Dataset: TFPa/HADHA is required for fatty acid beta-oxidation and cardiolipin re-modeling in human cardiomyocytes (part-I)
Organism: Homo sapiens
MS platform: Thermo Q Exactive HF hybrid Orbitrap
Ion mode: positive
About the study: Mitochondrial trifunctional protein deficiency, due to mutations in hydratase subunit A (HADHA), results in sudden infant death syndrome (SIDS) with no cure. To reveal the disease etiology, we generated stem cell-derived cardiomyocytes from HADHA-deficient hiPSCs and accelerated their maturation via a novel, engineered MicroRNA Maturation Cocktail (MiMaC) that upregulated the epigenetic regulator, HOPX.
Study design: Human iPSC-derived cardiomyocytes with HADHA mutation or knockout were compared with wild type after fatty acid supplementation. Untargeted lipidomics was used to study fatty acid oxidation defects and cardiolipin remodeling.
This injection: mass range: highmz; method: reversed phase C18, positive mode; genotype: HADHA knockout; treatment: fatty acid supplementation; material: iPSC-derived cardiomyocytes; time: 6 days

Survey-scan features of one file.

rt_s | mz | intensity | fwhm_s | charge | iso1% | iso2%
286 | 1722.0739 | 1.0e5 | 3 | - | - | -
286 | 1510.1383 | 7.2e4 | 2 | - | - | -
286 | 1259.8001 | 4.7e4 | 2 | 1 | 43 | -
286 | 1630.0861 | 4.5e4 | 4 | - | - | -
286 | 1707.5461 | 4.2e4 | 2 | - | - | -
286 | 1690.0142 | 4.0e4 | 2 | - | - | -
286 | 1755.0472 | 3.8e4 | 2 | - | - | -
286 | 1768.0698 | 2.5e5 | 1 | 1 | 88 | 52
286 | 1663.0738 | 2.5e5 | 2 | 1 | 105 | 59
286 | 1568.0877 | 2.2e5 | 2 | 1 | 155 | -
286 | 1745.0831 | 2.1e5 | 2 | - | - | -
286 | 1767.0632 | 1.1e5 | 2 | - | - | -
286 | 1666.0816 | 8.8e4 | 1 | - | - | -
286 | 1662.0886 | 6.9e4 | 8 | - | - | -
286 | 1762.0415 | 6.2e4 | 3 | 1 | 54 | -
286 | 1272.3001 | 6.2e4 | 1 | 2 | 103 | -
286 | 1789.0569 | 5.7e4 | 1 | - | - | -
286 | 1727.5682 | 5.5e4 | 2 | - | - | -
286 | 1664.5592 | 5.3e4 | 4 | 2 | 275 | -
286 | 1618.0919 | 5.1e4 | 2 | - | - | -
286 | 1283.8013 | 5.0e4 | 2 | - | - | -
286 | 1804.5819 | 4.8e4 | 2 | - | - | -
286 | 1757.0754 | 4.8e4 | 2 | - | - | -
286 | 1685.0984 | 4.7e4 | 2 | - | - | -
286 | 1768.5740 | 4.3e4 | 2 | - | - | -
287 | 1840.0653 | 1.6e5 | 2 | 1 | 106 | 62
287 | 1486.0782 | 1.3e5 | 2 | 1 | 104 | -
287 | 1640.0784 | 5.4e4 | 2 | - | - | -
287 | 1794.5911 | 5.1e4 | 2 | - | - | -
287 | 1361.3027 | 3.9e4 | 2 | - | - | -
287 | 1818.0831 | 4.3e5 | 2 | 1 | 112 | 57
287 | 1522.1210 | 2.1e5 | 2 | 1 | 83 | -
287 | 1461.1404 | 1.6e5 | 5 | - | - | -
287 | 1502.1167 | 1.2e5 | 3 | 1 | 96 | -
287 | 1807.5923 | 7.6e4 | 2 | - | - | -
287 | 1711.1005 | 5.2e4 | 2 | 1 | 73 | -
287 | 1834.0468 | 5.1e4 | 2 | 1 | 110 | -
287 | 1681.0729 | 4.8e4 | 5 | - | - | -
287 | 1420.0389 | 3.8e4 | 2 | 1 | 76 | -
287 | 1498.1221 | 4.1e5 | 3 | 1 | 110 | 51
287 | 1534.1159 | 2.9e5 | 3 | 1 | 45 | -
287 | 1812.0700 | 1.4e5 | 3 | 1 | 102 | 60
287 | 1741.1296 | 1.4e5 | 3 | 1 | 101 | 60
287 | 1688.1163 | 1.0e5 | 3 | 1 | 109 | -
287 | 1464.3104 | 9.7e4 | 2 | 1 | 90 | -
287 | 1719.1420 | 9.2e4 | 2 | 1 | 90 | -
287 | 1679.1188 | 7.8e4 | 1 | 1 | 58 | -
287 | 1655.1246 | 6.2e4 | 2 | - | - | -
287 | 1703.1058 | 5.9e4 | 3 | - | - | -
287 | 1828.0426 | 5.3e4 | 2 | 1 | 91 | -
288 | 1772.1040 | 2.1e5 | 3 | 1 | 98 | -
288 | 1594.0916 | 1.5e5 | 3 | - | - | -
288 | 1660.0881 | 9.9e4 | 6 | - | - | -
288 | 1458.0604 | 1.3e5 | 6 | 1 | 76 | -
289 | 1767.1482 | 3.2e5 | 3 | 1 | 89 | -
289 | 1584.1273 | 2.6e5 | 3 | - | - | -
289 | 1615.1478 | 1.8e5 | 2 | - | - | -
289 | 1573.1373 | 1.7e5 | 3 | - | - | -
289 | 1629.0852 | 1.4e5 | 4 | - | - | -
289 | 1640.1555 | 1.3e5 | 2 | - | - | -
289 | 1462.1365 | 1.2e5 | 4 | - | - | -
289 | 1271.7792 | 1.2e5 | 1 | - | - | -
289 | 1690.1177 | 9.6e4 | 1 | - | - | -
289 | 1550.1415 | 3.4e5 | 1 | - | - | -
289 | 1485.1424 | 2.5e5 | 3 | - | - | -
289 | 1512.1542 | 1.9e5 | 3 | - | - | -
289 | 1553.1357 | 1.3e5 | 2 | - | - | -
290 | 1714.0962 | 1.2e5 | 2 | - | - | -
290 | 1639.1058 | 2.6e5 | 4 | - | - | -
291 | 1494.0687 | 4.1e5 | 3 | 1 | 85 | -
291 | 1524.1349 | 4.1e5 | 3 | 1 | 100 | -
291 | 1511.1520 | 3.1e5 | 4 | - | - | -
291 | 1591.5942 | 3.6e5 | 3 | 1 | 30 | -
291 | 1513.1623 | 3.6e5 | 3 | - | - | -
291 | 1561.6091 | 2.8e5 | 3 | - | - | -
291 | 1997.8830 | 1.3e5 | 3 | - | - | -
292 | 1699.0992 | 4.3e5 | 2 | - | - | -
292 | 1446.0412 | 4.1e5 | 2 | 1 | 56 | -
292 | 1588.6234 | 3.6e5 | 2 | - | - | -
292 | 1444.0142 | 3.4e5 | 2 | 1 | 94 | -
292 | 1966.8865 | 3.1e5 | 3 | - | - | -
292 | 1604.5912 | 2.4e5 | 2 | - | - | -
292 | 1614.6091 | 1.7e5 | 3 | 2 | 236 | -
292 | 1585.0629 | 4.2e5 | 3 | - | - | -
292 | 1564.6226 | 3.2e5 | 9 | - | - | -
292 | 1949.8720 | 3.2e5 | 3 | - | - | -
292 | 1577.1196 | 3.2e5 | 3 | - | - | -
292 | 1941.3845 | 2.7e5 | 3 | - | - | -
292 | 1485.0317 | 2.7e5 | 3 | - | - | -
293 | 1560.0558 | 3.6e5 | 3 | - | - | -
293 | 1644.0980 | 4.2e5 | 2 | - | - | -
293 | 1601.0747 | 4.2e5 | 2 | 1 | 87 | -
293 | 1701.1041 | 3.7e5 | 4 | 1 | 74 | -
293 | 1542.2416 | 3.0e5 | 2 | - | - | -
293 | 1953.8677 | 2.0e5 | 3 | 1 | 117 | -
293 | 1604.0930 | 1.8e5 | 5 | - | - | -
294 | 1974.8828 | 2.0e5 | 5 | - | - | -
295 | 1947.3866 | 4.1e5 | 4 | - | - | -
295 | 1957.3929 | 3.7e5 | 7 | 1 | 78 | -
295 | 1943.8907 | 3.6e5 | 4 | 1 | 68 | -
